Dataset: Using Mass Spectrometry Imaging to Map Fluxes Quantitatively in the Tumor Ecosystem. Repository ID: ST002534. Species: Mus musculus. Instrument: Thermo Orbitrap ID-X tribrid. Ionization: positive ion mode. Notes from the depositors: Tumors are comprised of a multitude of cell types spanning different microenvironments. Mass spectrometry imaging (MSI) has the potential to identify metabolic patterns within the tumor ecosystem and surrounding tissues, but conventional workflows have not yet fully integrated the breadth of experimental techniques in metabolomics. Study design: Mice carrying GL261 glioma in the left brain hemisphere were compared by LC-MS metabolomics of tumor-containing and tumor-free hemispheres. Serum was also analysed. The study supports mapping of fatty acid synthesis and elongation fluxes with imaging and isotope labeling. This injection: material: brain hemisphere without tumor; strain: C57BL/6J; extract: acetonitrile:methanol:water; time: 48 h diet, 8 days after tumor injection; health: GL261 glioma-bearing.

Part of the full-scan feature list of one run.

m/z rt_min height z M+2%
132.077 9.55 1.8e4 - -
116.143 9.55 5.5e3 - -
104.037 9.58 1.5e4 - -
218.223 9.58 9.5e3 - -
352.922 9.58 4.3e3 - -
106.052 9.58 4.2e3 - -
116.002 9.58 4.1e3 - -
133.063 9.58 3.0e3 - -
115.069 9.58 2.5e3 - -
79.042 9.61 6.7e4 - -
80.049 9.61 1.6e4 - -
114.091 9.61 8.1e3 - -
93.045 9.61 7.9e3 - -
86.060 9.61 7.7e3 - -
139.123 9.61 6.4e3 - -
123.080 9.61 5.0e3 - -
150.055 9.61 4.9e3 - -
99.055 9.61 4.3e3 - -
157.170 9.61 4.1e3 - -
369.249 9.61 2.9e3 - -
590.800 9.61 2.4e3 - -
189.123 9.61 2.3e3 - -
75.100 9.61 2.3e3 - -
203.150 9.64 3.1e4 - -
254.949 9.64 1.8e4 - -
152.071 9.64 1.5e4 - -
112.051 9.64 1.1e4 - -
89.060 9.64 7.2e3 - -
116.071 9.64 6.5e3 - -
199.987 9.64 4.8e3 - -
529.903 9.64 3.1e3 - -
193.143 9.64 2.8e3 - -
357.249 9.64 2.6e3 - -
202.228 9.64 2.4e3 - -
92.036 9.68 6.5e4 - -
79.041 9.68 2.0e4 - -
132.102 9.68 5.5e3 - -
203.147 9.68 4.1e3 - -
121.086 9.71 9.2e3 - -
123.964 9.71 6.3e3 - -
